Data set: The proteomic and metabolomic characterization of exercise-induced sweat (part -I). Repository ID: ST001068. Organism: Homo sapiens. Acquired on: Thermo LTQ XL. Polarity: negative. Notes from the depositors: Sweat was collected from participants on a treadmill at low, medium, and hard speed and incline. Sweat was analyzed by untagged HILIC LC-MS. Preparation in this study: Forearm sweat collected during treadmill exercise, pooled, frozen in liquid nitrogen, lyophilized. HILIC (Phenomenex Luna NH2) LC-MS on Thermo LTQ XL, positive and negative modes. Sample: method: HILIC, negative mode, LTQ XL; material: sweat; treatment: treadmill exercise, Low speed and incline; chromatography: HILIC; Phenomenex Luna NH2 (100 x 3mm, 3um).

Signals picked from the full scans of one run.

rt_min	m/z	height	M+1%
0.68	124.984	8.5e4	-
0.69	107.994	1.0e5	-
0.70	146.966	1.1e5	-
0.71	257.070	2.7e4	-
0.72	133.992	5.1e4	-
0.73	186.802	3.0e4	-
0.73	240.101	4.0e4	-
0.74	204.125	1.4e5	-
0.74	250.130	9.0e4	-
0.74	247.086	2.9e4	-
0.78	216.962	6.9e4	-
0.78	218.960	6.1e4	-
0.78	145.051	4.6e4	-
0.79	137.036	2.3e6	7
0.79	143.035	1.2e5	-
0.79	200.031	4.6e4	-
0.79	117.020	2.9e4	-
0.80	126.923	1.6e5	-
0.80	226.997	4.3e4	-
0.80	128.960	3.5e4	-
0.80	124.925	1.6e5	-
0.81	157.015	1.0e6	7
0.81	191.073	3.0e4	-
0.82	137.025	2.8e6	7
0.82	173.010	3.5e4	-
0.82	113.025	7.5e5	5
0.82	131.072	8.8e4	-
0.82	112.017	5.5e4	-
0.84	186.802	3.1e4	-
0.85	103.004	1.4e5	-
0.85	189.057	9.2e4	-
0.86	131.035	2.2e5	-
0.87	188.045	7.1e4	-
0.87	250.130	4.9e4	-
0.87	219.052	3.6e4	-
0.87	117.056	2.8e5	-
0.87	128.960	3.3e4	-
0.88	165.056	4.5e4	-
0.89	129.056	2.5e5	-
0.90	135.031	5.4e4	-
0.90	115.040	3.8e5	-
0.90	257.070	7.6e4	-
0.91	106.041	3.0e5	-
0.91	209.067	8.5e4	-
0.91	199.038	5.3e4	-
0.91	193.054	4.8e4	-
0.91	171.066	4.3e4	-
0.92	128.960	4.0e4	-
0.92	117.020	5.8e6	4
0.93	186.800	3.2e4	-
0.93	100.961	6.7e4	-
0.96	128.960	2.4e4	-
0.97	257.071	3.8e4	-
0.97	189.057	2.8e4	-
1.00	103.040	1.2e5	-
1.01	186.805	3.5e4	-
1.05	257.070	4.2e4	-
1.05	135.031	4.5e4	-
1.06	217.058	7.9e4	-
1.06	202.108	6.9e4	-
1.08	128.960	2.9e4	-
1.08	100.961	3.5e4	-
1.09	186.798	3.3e4	-
1.10	205.024	6.8e4	-
1.12	138.039	7.8e5	-
1.14	137.036	1.1e7	-
1.14	183.041	1.1e6	7
1.14	175.010	1.5e5	-
1.14	187.042	1.4e6	8
1.14	173.013	4.5e5	-
1.14	186.046	3.8e5	-
1.15	188.093	1.6e5	-
1.15	221.013	1.2e5	-
1.17	227.068	1.2e6	-
1.18	197.808	2.4e5	-
1.19	195.812	1.8e5	-
1.19	199.805	9.9e4	-
1.19	135.030	1.1e7	5
1.20	179.057	6.8e6	7
1.21	187.042	1.9e6	-
1.22	125.002	5.2e6	-
1.22	126.999	1.6e6	-
1.25	183.041	1.4e5	-
1.26	138.039	1.0e5	-
1.26	186.804	5.9e4	-
1.27	144.970	6.4e4	-
1.28	133.015	1.3e5	-
1.29	173.013	2.3e5	-
1.29	126.005	1.0e5	-
1.32	140.976	2.4e5	-
1.34	142.973	2.3e5	-
1.34	123.950	8.3e4	-
1.34	125.947	8.1e4	-
1.35	175.009	6.0e4	-
1.35	128.036	1.4e5	-
1.35	117.020	8.8e4	-
1.35	215.033	1.6e5	-
1.35	138.039	7.7e4	-
1.37	187.042	5.7e5	-
1.37	186.046	1.8e5	-
1.37	217.029	4.2e4	-
1.38	183.041	8.2e4	-
1.41	241.120	8.7e4	-
1.43	100.961	3.5e4	-
1.43	128.960	2.6e4	-
1.44	133.015	2.5e5	-
1.49	160.062	6.6e4	-
1.50	106.041	2.2e5	-
1.50	100.961	3.2e4	-
1.60	227.104	2.1e5	-
1.60	263.080	3.3e4	-
1.64	128.961	3.1e4	-
1.67	100.961	4.8e4	-
1.68	137.025	3.2e4	-
1.71	186.819	3.1e4	-
1.73	175.025	2.0e5	-
1.75	186.801	3.3e4	-
1.75	128.960	3.2e4	-
1.87	186.797	3.4e4	-
1.90	257.071	2.8e4	-
1.94	128.960	2.8e4	-
1.97	145.014	4.5e4	-
2.00	186.826	2.5e4	-
2.01	128.960	2.9e4	-
2.02	105.020	5.7e4	-
2.05	257.070	3.0e4	-
2.09	100.962	3.0e4	-
2.13	128.960	2.9e4	-
2.14	100.961	3.9e4	-
2.14	186.804	4.1e4	-
2.17	257.070	2.5e4	-
2.18	186.800	3.4e4	-
2.19	124.008	9.4e4	-
2.23	128.960	3.4e4	-
2.28	257.071	3.4e4	-
2.29	128.960	2.4e4	-
2.32	186.821	2.7e4	-
2.32	129.056	2.5e4	-
2.34	146.046	2.1e5	-
2.45	199.072	6.1e4	-
2.46	257.071	3.4e4	-
2.52	167.021	9.6e4	-
2.52	257.069	2.8e4	-
2.57	100.961	4.1e4	-
2.59	186.810	3.3e4	-
2.64	186.831	2.6e4	-
2.69	128.960	3.1e4	-
2.71	133.015	2.7e4	-
2.71	257.070	9.0e4	-
2.72	193.054	6.4e4	-
2.73	249.037	3.3e4	-
2.74	247.041	9.4e4	-
2.74	128.960	3.0e4	-
2.75	340.106	5.9e4	-
2.80	196.023	7.2e4	-
2.81	279.060	1.1e5	-
2.82	128.036	3.8e7	5
2.82	174.041	1.3e6	7
2.82	164.012	8.2e4	-
2.84	257.079	1.0e6	12
2.85	134.050	6.8e4	-
2.86	128.053	1.0e5	-
2.87	128.010	7.5e4	-
2.87	340.106	4.5e4	-
2.88	128.019	1.3e5	-
2.88	128.058	9.6e4	-
2.89	128.014	6.6e4	-
2.89	100.961	6.5e4	-
2.89	186.807	4.9e4	-
2.90	134.049	4.4e4	-
2.94	229.084	6.0e4	-
2.96	100.961	4.2e4	-
2.96	340.106	4.2e4	-
2.99	186.814	2.8e4	-
3.01	247.041	3.7e4	-
3.02	186.783	2.5e4	-
3.07	247.041	2.7e4	-
3.07	128.960	2.9e4	-
3.13	257.071	2.8e4	-
3.16	128.960	2.5e4	-
3.17	186.802	2.9e4	-
3.19	247.042	2.9e4	-
3.24	257.070	6.8e4	-
3.25	193.054	4.2e4	-
3.25	128.960	3.6e4	-
3.26	186.826	3.2e4	-
3.30	247.041	4.6e4	-
3.31	154.058	7.3e4	-
3.34	128.960	3.9e4	-
3.42	186.807	2.8e4	-
3.44	128.960	2.7e4	-
3.48	186.804	2.9e4	-
3.55	247.041	5.7e4	-
3.59	211.065	2.9e4	-
3.59	193.054	6.1e4	-
3.60	257.070	9.7e4	-
3.72	186.810	3.1e4	-
3.78	380.847	4.6e4	-
3.79	172.986	3.7e4	-
3.83	215.068	8.7e4	-
3.86	212.921	3.8e5	-
3.86	214.919	5.3e4	-
3.89	129.963	1.2e5	-
3.91	130.958	3.8e5	-
3.92	137.036	5.1e4	-
3.93	172.986	4.8e4	-
3.93	380.844	7.2e4	-
3.93	298.878	3.2e4	-
3.98	128.960	5.2e6	-
3.98	296.883	2.0e5	-
3.99	298.880	4.4e4	-
4.02	137.036	3.7e4	-
4.06	264.029	6.8e4	-
4.07	274.056	7.2e4	-
4.09	186.790	2.3e4	-
4.10	137.036	3.9e4	-
4.27	186.800	2.7e4	-
4.30	137.036	4.8e4	-
4.38	137.036	4.7e4	-
4.42	186.816	2.6e4	-
4.42	212.923	3.0e4	-
4.48	186.804	3.2e4	-
4.49	137.036	4.3e4	-
4.59	112.996	3.2e4	-
4.61	157.012	7.9e4	-
4.61	520.911	5.8e4	-
4.62	112.986	1.0e7	2
4.62	384.936	1.5e5	-
4.62	249.965	5.0e4	-
4.64	248.961	7.6e5	-
4.64	114.990	9.7e4	-
4.65	180.973	1.3e6	4
4.67	316.948	3.2e5	-
4.67	452.923	1.3e5	-
4.69	112.996	5.6e4	-
4.70	186.811	3.8e4	-
4.73	186.805	3.8e4	-
4.80	102.957	3.2e4	-
4.92	137.036	3.4e4	-
4.97	186.821	2.7e4	-
4.98	128.960	1.8e5	-
5.01	186.809	2.9e4	-
5.06	186.814	3.2e4	-
5.13	186.039	4.1e4	-
5.14	257.070	2.5e4	-
5.18	257.071	2.2e4	-
5.18	186.039	4.0e4	-
5.18	186.794	2.5e4	-
5.19	186.818	2.4e4	-
5.27	106.041	3.5e5	-
5.29	186.795	3.1e4	-
5.41	186.816	2.6e4	-
5.41	186.808	2.9e4	-
5.43	123.062	1.4e5	-
5.43	193.054	7.2e4	-
5.43	118.051	4.5e5	-
5.43	257.070	1.0e5	-
5.45	186.039	3.4e4	-
5.45	100.961	2.2e4	-
5.45	137.036	2.2e4	-
5.52	137.036	2.7e4	-
5.52	128.036	1.0e5	-
5.55	186.816	2.9e4	-
5.58	121.030	1.9e4	-
5.61	180.973	2.5e4	-
5.64	129.057	2.4e4	-
5.70	121.030	2.8e4	-
5.74	231.060	6.5e4	-
5.76	172.023	1.5e5	-
5.77	104.036	4.0e6	-
5.77	108.043	2.5e5	-
5.77	150.041	6.2e4	-
5.77	186.800	3.6e4	-
5.79	131.047	3.3e5	-
5.79	186.811	3.7e4	-
5.79	113.036	2.9e4	-
5.79	105.039	1.3e5	-
5.82	145.062	4.9e4	-
5.85	186.807	3.2e4	-
5.91	257.070	4.1e4	-
5.91	186.816	3.2e4	-
5.94	129.056	2.6e4	-
5.94	186.810	2.8e4	-
5.95	186.787	2.1e4	-
5.98	186.798	2.9e4	-
6.09	265.096	5.4e4	-
6.15	121.030	2.6e4	-
6.19	121.029	3.2e4	-
6.19	129.056	2.4e4	-
6.22	123.062	4.3e4	-
6.32	174.089	2.7e6	6
6.32	131.083	2.1e5	-
6.32	349.184	1.6e5	-
6.32	220.094	1.3e5	-
6.32	242.076	4.3e4	-
6.36	145.063	4.0e4	-
6.36	121.030	2.8e4	-
6.39	175.073	9.6e4	-
6.39	129.056	2.3e4	-
6.41	121.030	2.0e4	-
6.42	123.062	3.5e4	-
6.45	191.020	7.5e4	-
6.46	152.060	1.6e6	-
6.46	146.046	1.6e6	5
6.46	134.050	1.4e5	-
6.46	151.057	6.9e4	-
6.46	128.036	1.8e5	-
6.51	154.063	2.0e6	-
6.53	163.074	5.5e5	-
6.53	155.066	1.5e5	-
6.53	309.132	6.2e4	-
6.55	186.798	2.8e4	-
6.60	115.004	3.7e4	-
6.61	132.031	2.0e6	4
6.61	137.041	1.4e6	-
6.61	136.038	4.8e4	-
6.61	191.021	4.2e4	-
6.61	123.062	2.7e4	-
6.61	186.802	3.4e4	-
6.64	152.060	4.5e4	-
6.64	123.062	3.5e4	-
6.65	161.057	1.6e5	-
6.65	131.047	6.5e4	-
6.71	247.094	4.2e4	-
6.74	196.924	3.2e4	-
6.74	194.928	4.5e5	-
6.75	129.056	2.3e4	-
6.76	123.062	3.6e4	-
6.78	191.020	4.0e4	-
6.82	203.068	7.8e4	-
6.82	123.062	2.8e4	-
6.83	129.056	2.5e4	-
6.85	233.079	7.2e4	-
6.85	186.813	3.1e4	-
6.90	163.074	2.5e4	-
6.91	123.062	3.5e4	-
6.93	186.795	2.8e4	-
6.98	128.036	4.3e4	-
6.99	123.062	2.7e4	-
7.03	121.030	2.9e4	-
7.08	121.030	2.8e4	-
7.17	121.030	3.0e4	-
7.21	186.789	3.9e4	-
7.21	219.110	4.4e5	-
7.22	173.105	1.0e6	8
7.22	183.113	5.9e5	-
7.22	229.119	2.5e5	-
7.22	247.031	2.9e5	-
7.24	128.035	3.4e4	-
7.27	135.030	4.3e4	-
7.28	123.062	2.6e4	-
7.29	225.100	8.0e4	-
7.33	123.062	3.4e4	-
7.34	121.030	3.1e4	-
7.36	154.063	6.0e4	-
7.36	128.036	4.1e4	-
7.37	241.094	9.7e4	-
7.37	186.812	3.2e4	-
7.39	123.062	2.9e4	-
7.42	131.083	5.4e4	-
7.44	283.105	1.3e5	-
7.45	135.030	4.6e4	-
7.47	186.801	3.1e4	-
7.52	123.061	1.7e4	-
7.53	211.084	1.2e5	-
7.58	121.030	3.0e4	-
7.62	137.009	2.1e4	-
7.65	128.036	5.3e4	-
7.66	186.812	3.3e4	-
7.68	129.056	2.6e4	-
7.71	186.805	2.7e4	-
7.80	121.030	2.5e4	-
7.81	186.805	2.5e4	-
7.90	129.056	2.9e4	-
7.91	121.030	3.0e4	-
7.91	128.036	3.5e4	-
7.94	129.056	3.1e4	-
7.97	186.814	2.9e4	-
8.07	158.979	4.7e5	-
8.09	186.804	3.0e4	-
8.09	159.980	6.6e4	-
8.11	114.989	7.3e4	-
8.11	160.977	7.1e4	-
8.11	186.824	2.0e4	-
8.23	129.056	3.0e4	-
8.26	121.030	2.6e4	-
8.27	114.989	1.9e4	-
8.27	186.807	2.9e4	-
8.28	136.053	2.1e4	-
8.36	128.036	4.3e4	-
8.46	121.030	3.5e4	-
8.46	109.041	2.3e4	-
8.47	186.784	2.0e4	-
8.52	129.056	2.4e4	-
8.55	158.979	2.3e4	-
8.61	128.036	2.8e4	-
8.65	186.802	2.0e4	-
8.69	128.036	2.7e4	-
8.76	129.056	1.8e4	-
8.79	135.030	3.9e4	-
